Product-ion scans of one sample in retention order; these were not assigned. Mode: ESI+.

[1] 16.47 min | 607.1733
m/z:237.0548; int:1000
m/z:162.9885; int:850
m/z:311.1040; int:832
m/z:385.0962; int:717
m/z:149.0644; int:77
m/z:132.9396; int:75
m/z:281.0090; int:61
m/z:207.0766; int:59
m/z:181.0092; int:59
m/z:429.0660; int:55
m/z:503.0269; int:53
m/z:551.4732; int:37
m/z:355.1417; int:36
m/z:222.9792; int:32

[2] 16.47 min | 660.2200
m/z:239.0763; int:1000
m/z:237.0797; int:870
m/z:238.0802; int:498
m/z:240.0770; int:208
m/z:241.0727; int:120
m/z:313.0952; int:66
m/z:163.0605; int:59
m/z:311.0988; int:36
m/z:312.0985; int:35
m/z:165.0569; int:34
m/z:314.0967; int:31
m/z:315.0915; int:20

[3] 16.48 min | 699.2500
m/z:639.5697; int:1000
m/z:682.0673; int:647
m/z:184.0843; int:626
m/z:537.5923; int:301
m/z:407.3241; int:260
m/z:638.8251; int:215
m/z:370.1636; int:129
m/z:518.6044; int:119
m/z:437.2632; int:118
m/z:262.3292; int:113
m/z:680.3015; int:113
m/z:539.0195; int:107
m/z:640.9065; int:93
m/z:601.6454; int:89

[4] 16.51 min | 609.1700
m/z:163.0607; int:1000
m/z:237.0798; int:453
m/z:239.0766; int:249
m/z:165.0573; int:249
m/z:181.0715; int:217
m/z:281.0513; int:189
m/z:149.0450; int:179
m/z:283.0485; int:172
m/z:311.0982; int:153
m/z:238.0800; int:151
m/z:225.0430; int:132
m/z:164.0599; int:129
m/z:301.0599; int:128
m/z:313.0966; int:123

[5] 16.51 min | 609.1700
m/z:236.9585; int:1000
m/z:162.9510; int:982
m/z:313.0074; int:651
m/z:387.0811; int:625
m/z:239.1065; int:496
m/z:310.9963; int:458
m/z:385.0557; int:367
m/z:238.1012; int:302
m/z:164.9602; int:272
m/z:386.0269; int:226
m/z:312.0089; int:221
m/z:164.0637; int:187
m/z:280.9328; int:133
m/z:148.9033; int:77

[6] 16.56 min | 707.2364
m/z:184.0735; int:1000
m/z:524.5016; int:311
m/z:648.4949; int:309
m/z:185.0774; int:242
m/z:186.0777; int:110
m/z:539.2559; int:64
m/z:605.3710; int:56
m/z:595.3188; int:53
m/z:549.3093; int:53
m/z:125.0002; int:34
m/z:290.3033; int:26
m/z:270.8688; int:25
m/z:95.0265; int:24
m/z:363.9956; int:24

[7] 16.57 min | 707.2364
m/z:648.4149; int:1000
m/z:651.3565; int:360
m/z:184.0154; int:286
m/z:647.4288; int:173
m/z:661.4627; int:147
m/z:689.6277; int:113
m/z:688.6155; int:109
m/z:595.2340; int:109
m/z:185.0039; int:86
m/z:524.4435; int:72
m/z:518.9916; int:49
m/z:186.1051; int:39
m/z:649.2730; int:39
m/z:620.1606; int:39

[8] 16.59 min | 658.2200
m/z:237.0796; int:1000
m/z:239.0761; int:418
m/z:238.0801; int:283
m/z:163.0606; int:60
m/z:311.0979; int:45
m/z:313.0952; int:40
m/z:312.0984; int:31

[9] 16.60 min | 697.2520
m/z:638.3966; int:1000
m/z:516.4161; int:487
m/z:680.3896; int:203
m/z:534.5209; int:201
m/z:679.2059; int:194
m/z:637.5828; int:123
m/z:678.5249; int:121
m/z:641.2562; int:101
m/z:661.2642; int:87
m/z:505.3629; int:84
m/z:518.4241; int:84
m/z:311.3677; int:77
m/z:460.1812; int:74
m/z:599.4934; int:73

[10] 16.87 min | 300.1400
m/z:282.2947; int:1000
m/z:240.2990; int:624
m/z:168.1072; int:414
m/z:283.2754; int:350
m/z:243.1739; int:227
m/z:242.0079; int:181
m/z:269.7912; int:164
m/z:266.2762; int:160
m/z:271.2621; int:129
m/z:114.1480; int:119
m/z:178.7821; int:108
m/z:254.2007; int:94
m/z:113.0109; int:88
m/z:230.2101; int:78

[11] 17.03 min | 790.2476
m/z:184.0734; int:1000
m/z:355.0703; int:880
m/z:237.0796; int:597
m/z:341.0177; int:364
m/z:281.0513; int:319
m/z:359.0288; int:306
m/z:299.0619; int:234
m/z:285.0097; int:227
m/z:223.0639; int:151
m/z:149.0452; int:134
m/z:429.0898; int:112
m/z:266.9987; int:109
m/z:225.0435; int:108
m/z:415.0358; int:99

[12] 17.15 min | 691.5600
m/z:184.0735; int:1000
m/z:185.0771; int:293
m/z:186.0778; int:127
m/z:124.9996; int:22

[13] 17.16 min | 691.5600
m/z:184.0239; int:1000
m/z:185.0172; int:284
m/z:185.9985; int:133
m/z:673.5137; int:116
m/z:672.5359; int:36

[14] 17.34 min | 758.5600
m/z:184.0028; int:1000
m/z:184.9716; int:248
m/z:185.9911; int:104

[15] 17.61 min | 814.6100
m/z:756.4470; int:1000
m/z:502.2567; int:542
m/z:673.9944; int:470
m/z:796.4713; int:217
m/z:503.2526; int:194
m/z:797.4683; int:144
m/z:674.8857; int:108
m/z:755.3837; int:68
m/z:754.5229; int:41
m/z:184.0068; int:38
m/z:504.2911; int:27
m/z:778.6219; int:25
m/z:528.3359; int:21

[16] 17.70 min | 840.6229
m/z:781.4268; int:1000
m/z:782.4833; int:619
m/z:780.5036; int:383
m/z:657.5062; int:359
m/z:822.5407; int:251
m/z:823.6005; int:182
m/z:502.2422; int:174
m/z:804.6486; int:162
m/z:777.3497; int:124
m/z:793.1599; int:123
m/z:437.2054; int:119
m/z:594.3579; int:112
m/z:227.2087; int:96
m/z:805.5859; int:96

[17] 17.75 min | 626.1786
m/z:355.0706; int:1000
m/z:237.0798; int:248
m/z:221.0847; int:184
m/z:281.0516; int:158
m/z:299.0622; int:113
m/z:400.9851; int:104
m/z:285.0102; int:104
m/z:415.0375; int:92
m/z:149.0451; int:81
m/z:163.0608; int:69
m/z:371.0656; int:65
m/z:239.0954; int:59
m/z:266.9994; int:48
m/z:489.0566; int:35

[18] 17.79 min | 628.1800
m/z:357.0681; int:1000
m/z:355.0707; int:593
m/z:356.0711; int:380
m/z:237.0798; int:231
m/z:341.3058; int:157
m/z:221.0847; int:139
m/z:239.0775; int:100
m/z:281.0513; int:89
m/z:491.0555; int:80
m/z:417.0363; int:77
m/z:163.0607; int:71
m/z:238.0804; int:68
m/z:283.0482; int:66
m/z:299.0634; int:60

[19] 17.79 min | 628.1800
m/z:341.2937; int:1000
m/z:357.1124; int:747
m/z:579.0598; int:441
m/z:237.0465; int:420
m/z:355.0848; int:341
m/z:356.1306; int:279
m/z:610.9306; int:261
m/z:342.2660; int:210
m/z:239.1342; int:194
m/z:595.1689; int:163
m/z:238.0993; int:130
m/z:578.1265; int:94
m/z:269.2939; int:70
m/z:609.5831; int:45

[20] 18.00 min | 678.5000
m/z:537.4791; int:1000
m/z:184.0734; int:148
m/z:536.4761; int:133
m/z:535.4724; int:101
m/z:95.0855; int:44
m/z:209.1901; int:39
m/z:210.1938; int:37
m/z:109.1012; int:37
m/z:97.1011; int:23
m/z:254.2550; int:21
m/z:121.1017; int:21
m/z:135.1169; int:20
m/z:253.2356; int:20

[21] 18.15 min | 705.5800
m/z:184.0735; int:1000
m/z:185.0771; int:284
m/z:186.0779; int:102

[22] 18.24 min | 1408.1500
m/z:704.5044; int:1000
m/z:703.5208; int:884
m/z:887.5591; int:626
m/z:886.5658; int:532
m/z:705.4836; int:195
m/z:888.5259; int:175
m/z:718.5684; int:39
m/z:686.5647; int:37
m/z:717.5347; int:31
m/z:685.4514; int:29
m/z:367.1299; int:20

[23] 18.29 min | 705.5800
m/z:184.0735; int:1000
m/z:185.0771; int:253
m/z:186.0779; int:105
m/z:124.9999; int:31

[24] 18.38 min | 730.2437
m/z:681.0823; int:1000
m/z:236.9800; int:198
m/z:680.4545; int:114
m/z:183.9899; int:66
m/z:311.0205; int:30

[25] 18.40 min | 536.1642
m/z:281.0517; int:1000
m/z:299.0622; int:777
m/z:415.0376; int:595
m/z:149.0451; int:539
m/z:344.9771; int:183
m/z:341.0182; int:157
m/z:221.0848; int:144
m/z:147.0659; int:142
m/z:359.0292; int:130
m/z:326.9664; int:125
m/z:223.0641; int:111
m/z:167.0557; int:73
m/z:239.0955; int:45
m/z:225.0432; int:39

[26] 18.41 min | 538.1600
m/z:283.0487; int:1000
m/z:149.0450; int:958
m/z:417.0355; int:916
m/z:281.0515; int:909
m/z:301.0594; int:840
m/z:299.0620; int:713
m/z:282.0520; int:423
m/z:300.0623; int:320
m/z:346.9745; int:293
m/z:151.0417; int:272
m/z:147.0657; int:243
m/z:343.0158; int:208
m/z:328.9635; int:194
m/z:416.0376; int:170

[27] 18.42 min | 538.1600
m/z:521.0303; int:1000
m/z:504.9914; int:559
m/z:283.0177; int:157
m/z:281.0069; int:116
m/z:282.0024; int:57
m/z:298.9255; int:38
m/z:300.9878; int:36

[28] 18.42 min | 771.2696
m/z:184.0436; int:1000
m/z:711.4354; int:234
m/z:712.4509; int:110
m/z:184.9926; int:58
m/z:647.5882; int:21

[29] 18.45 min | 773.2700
m/z:184.0735; int:1000
m/z:185.0773; int:223
m/z:186.0775; int:115
m/z:124.9982; int:23

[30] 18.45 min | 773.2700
m/z:183.9929; int:1000
m/z:713.4166; int:479
m/z:184.9214; int:242
m/z:186.1411; int:122
m/z:714.5289; int:83
m/z:755.6128; int:83
m/z:756.5493; int:82
m/z:187.2027; int:66
m/z:712.7643; int:55
m/z:589.4766; int:53
m/z:649.4057; int:51
m/z:327.1752; int:47
m/z:757.7097; int:42
m/z:737.4387; int:42

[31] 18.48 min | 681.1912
m/z:237.0727; int:1000
m/z:311.1074; int:134
m/z:162.9856; int:131
m/z:459.0919; int:116
m/z:385.2060; int:99
m/z:207.0889; int:66
m/z:281.1071; int:40
m/z:223.0444; int:36
m/z:237.7393; int:30
m/z:429.1227; int:23
m/z:355.0673; int:22

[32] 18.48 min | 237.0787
m/z:104.0457; int:1000
m/z:191.1466; int:558
m/z:219.1251; int:503
m/z:179.0914; int:370
m/z:218.1349; int:311
m/z:177.2284; int:214
m/z:163.0703; int:176
m/z:135.0417; int:175
m/z:112.9109; int:151
m/z:173.1193; int:95
m/z:171.0635; int:81
m/z:120.9891; int:69
m/z:172.0762; int:61
m/z:155.0923; int:59

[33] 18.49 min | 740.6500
m/z:183.9891; int:1000
m/z:184.9779; int:271
m/z:722.5563; int:140
m/z:186.0821; int:105
m/z:599.4068; int:52
m/z:710.6172; int:29

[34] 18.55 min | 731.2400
m/z:682.0193; int:1000
m/z:184.0096; int:564
m/z:237.0396; int:108
m/z:185.0157; int:107
m/z:712.6120; int:72
m/z:238.1020; int:63
m/z:713.5861; int:30
m/z:680.5267; int:20

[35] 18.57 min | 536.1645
m/z:281.0514; int:1000
m/z:299.0619; int:745
m/z:415.0370; int:568
m/z:149.0449; int:522
m/z:344.9767; int:176
m/z:341.0179; int:156
m/z:221.0845; int:143
m/z:359.0289; int:130
m/z:147.0657; int:129
m/z:326.9660; int:120
m/z:223.0639; int:114
m/z:167.0556; int:77
m/z:239.0954; int:49
m/z:503.1074; int:41

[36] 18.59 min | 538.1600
m/z:283.0485; int:1000
m/z:281.0512; int:897
m/z:149.0449; int:893
m/z:301.0594; int:852
m/z:417.0349; int:776
m/z:299.0616; int:575
m/z:282.0518; int:375
m/z:300.0625; int:314
m/z:346.9744; int:291
m/z:147.0657; int:226
m/z:151.0415; int:218
m/z:361.0259; int:190
m/z:343.0170; int:189
m/z:328.9638; int:187

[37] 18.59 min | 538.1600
m/z:521.0576; int:1000
m/z:505.0569; int:530
m/z:282.9743; int:164
m/z:520.4158; int:135
m/z:281.0141; int:99
m/z:282.0215; int:64
m/z:504.0814; int:38
m/z:301.0486; int:34
m/z:299.0139; int:32
m/z:416.9773; int:21

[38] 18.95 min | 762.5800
m/z:184.0735; int:1000
m/z:186.0778; int:482
m/z:185.0771; int:429
m/z:187.0815; int:97
m/z:124.9997; int:34

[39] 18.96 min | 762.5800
m/z:184.0337; int:1000
m/z:186.0438; int:598
m/z:184.9884; int:559
m/z:187.0596; int:147
m/z:499.4933; int:21
m/z:187.9213; int:20

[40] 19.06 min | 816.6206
m/z:758.6406; int:1000
m/z:675.5363; int:283
m/z:502.3320; int:209
m/z:674.7635; int:139
m/z:504.5441; int:98
m/z:503.4741; int:86
m/z:757.5072; int:80
m/z:184.1180; int:76
m/z:505.4133; int:48
m/z:526.2532; int:47
m/z:799.7026; int:39
m/z:676.4290; int:38
m/z:527.3192; int:34
m/z:688.5103; int:33

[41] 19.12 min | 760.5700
m/z:184.0231; int:1000
m/z:184.9812; int:299
m/z:186.0169; int:114

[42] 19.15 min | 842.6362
m/z:184.0735; int:1000
m/z:659.5010; int:478
m/z:146.9819; int:146
m/z:637.5142; int:62
m/z:783.4892; int:58
m/z:630.7327; int:38
m/z:460.3467; int:36
m/z:814.8277; int:36
m/z:812.2301; int:33
m/z:462.7018; int:33
m/z:753.0811; int:32
m/z:561.2335; int:31
m/z:291.2154; int:31
m/z:273.7772; int:30

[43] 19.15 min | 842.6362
m/z:783.3803; int:1000
m/z:784.4929; int:962
m/z:659.3867; int:176
m/z:183.9886; int:52
m/z:526.1779; int:22

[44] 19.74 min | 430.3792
m/z:165.0300; int:1000
m/z:205.0549; int:497
m/z:164.0244; int:454
m/z:166.0123; int:213
m/z:387.3000; int:160
m/z:412.3230; int:127
m/z:163.0213; int:85
m/z:206.0959; int:80
m/z:401.3706; int:79
m/z:402.2745; int:73
m/z:219.1853; int:61
m/z:136.0668; int:53
m/z:191.0758; int:51
m/z:177.1014; int:50

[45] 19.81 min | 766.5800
m/z:625.4905; int:1000
m/z:184.0308; int:329
m/z:706.4817; int:139
m/z:707.4526; int:76
m/z:526.3057; int:45
m/z:586.6127; int:23

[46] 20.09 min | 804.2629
m/z:755.1536; int:1000
m/z:237.0721; int:317
m/z:754.2559; int:115
m/z:533.1218; int:61
m/z:311.0855; int:32
m/z:355.0670; int:21

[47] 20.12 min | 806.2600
m/z:237.0797; int:1000
m/z:239.0762; int:264
m/z:238.0802; int:255
m/z:184.0732; int:64
m/z:311.0984; int:52
m/z:163.0606; int:34
m/z:623.5037; int:33
m/z:313.0963; int:29
m/z:223.0645; int:28
m/z:146.9821; int:23

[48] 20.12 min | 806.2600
m/z:757.1107; int:1000
m/z:237.0998; int:156
m/z:747.4832; int:100
m/z:238.0975; int:56
m/z:239.0918; int:55
m/z:623.4727; int:34
m/z:535.1923; int:20

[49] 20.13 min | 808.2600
m/z:237.0797; int:1000
m/z:184.0734; int:677
m/z:239.0762; int:603
m/z:238.0802; int:443
m/z:240.0772; int:121
m/z:624.5070; int:109
m/z:146.9819; int:73
m/z:241.0734; int:49
m/z:311.0989; int:48
m/z:313.0949; int:48
m/z:163.0606; int:36
m/z:312.0982; int:34
m/z:223.0641; int:30
m/z:625.5074; int:29

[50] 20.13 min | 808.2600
m/z:759.1689; int:1000
m/z:748.4991; int:220
m/z:758.3634; int:135
m/z:237.0205; int:104
m/z:239.0781; int:104
m/z:238.0299; int:73
m/z:624.4841; int:63
m/z:184.0863; int:61
m/z:749.5756; int:57
m/z:757.4404; int:37
m/z:747.8165; int:32
m/z:240.1139; int:24
m/z:537.1885; int:22

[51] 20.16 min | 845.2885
m/z:785.4973; int:1000
m/z:786.5007; int:482
m/z:551.4430; int:403
m/z:464.3115; int:315
m/z:184.0402; int:312
m/z:661.4778; int:244
m/z:784.5522; int:158
m/z:756.5350; int:96
m/z:465.3046; int:92
m/z:550.2277; int:73
m/z:662.4187; int:67
m/z:832.5294; int:64
m/z:506.3464; int:58
m/z:659.4936; int:52

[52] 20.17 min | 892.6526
m/z:834.4742; int:1000
m/z:756.4655; int:247
m/z:833.4965; int:109
m/z:490.2501; int:94
m/z:832.4581; int:53
m/z:874.6671; int:39
m/z:464.2866; int:29
m/z:857.5642; int:21
m/z:709.4005; int:20

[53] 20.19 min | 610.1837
m/z:355.0704; int:1000
m/z:221.0846; int:301
m/z:285.0100; int:209
m/z:281.0515; int:189
m/z:400.9849; int:163
m/z:149.0450; int:152
m/z:299.0620; int:144
m/z:415.0374; int:110
m/z:239.0954; int:98
m/z:266.9993; int:88
m/z:418.9955; int:49
m/z:344.9771; int:38
m/z:147.0658; int:34
m/z:489.0562; int:26

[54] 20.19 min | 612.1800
m/z:357.0680; int:1000
m/z:355.0706; int:687
m/z:356.0709; int:497
m/z:221.0847; int:362
m/z:149.0450; int:231
m/z:285.0101; int:197
m/z:402.9828; int:179
m/z:281.0516; int:175
m/z:299.0622; int:139
m/z:223.0809; int:138
m/z:287.0069; int:138
m/z:417.0356; int:132
m/z:283.0489; int:125
m/z:222.0851; int:117

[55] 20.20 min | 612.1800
m/z:356.9732; int:1000
m/z:354.9825; int:750
m/z:356.0003; int:578
m/z:579.0103; int:65
m/z:280.9746; int:56
m/z:372.9901; int:53
m/z:220.9927; int:50
m/z:282.9585; int:39
m/z:594.9993; int:38
m/z:371.9978; int:35
m/z:370.9734; int:35
m/z:281.9804; int:30
m/z:222.9677; int:26
m/z:269.0316; int:21

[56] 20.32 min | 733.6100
m/z:184.0422; int:1000
m/z:184.9914; int:289
m/z:715.4865; int:175
m/z:186.0026; int:112

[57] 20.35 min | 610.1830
m/z:355.0703; int:1000
m/z:221.0845; int:294
m/z:285.0099; int:209
m/z:281.0514; int:195
m/z:400.9847; int:154
m/z:149.0449; int:151
m/z:299.0621; int:137
m/z:415.0371; int:114
m/z:239.0953; int:94
m/z:266.9991; int:90
m/z:418.9952; int:45
m/z:344.9764; int:37
m/z:147.0657; int:36
m/z:489.0568; int:26

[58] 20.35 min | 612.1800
m/z:357.0680; int:1000
m/z:355.0706; int:635
m/z:356.0710; int:382
m/z:221.0844; int:359
m/z:149.0450; int:271
m/z:402.9832; int:203
m/z:285.0099; int:198
m/z:417.0355; int:159
m/z:283.0488; int:152
m/z:281.0514; int:151
m/z:299.0616; int:142
m/z:223.0815; int:140
m/z:287.0064; int:135
m/z:239.0948; int:131

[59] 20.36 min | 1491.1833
m/z:943.5876; int:1000
m/z:760.5592; int:968
m/z:731.5630; int:582
m/z:774.5660; int:96
m/z:713.6901; int:34
m/z:745.6757; int:23
m/z:914.6718; int:22

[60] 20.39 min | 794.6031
m/z:183.9613; int:1000
m/z:504.2629; int:142
m/z:665.5762; int:131
m/z:505.2888; int:82
m/z:734.4748; int:46
m/z:478.2750; int:32
m/z:610.4066; int:27
m/z:611.4465; int:23
m/z:666.3887; int:23
m/z:184.9090; int:23
m/z:735.4526; int:22

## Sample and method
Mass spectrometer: LTQ Velos ETD
Method: LC-MS/MS lipidomics, positive mode
Run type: pooled QC
Study: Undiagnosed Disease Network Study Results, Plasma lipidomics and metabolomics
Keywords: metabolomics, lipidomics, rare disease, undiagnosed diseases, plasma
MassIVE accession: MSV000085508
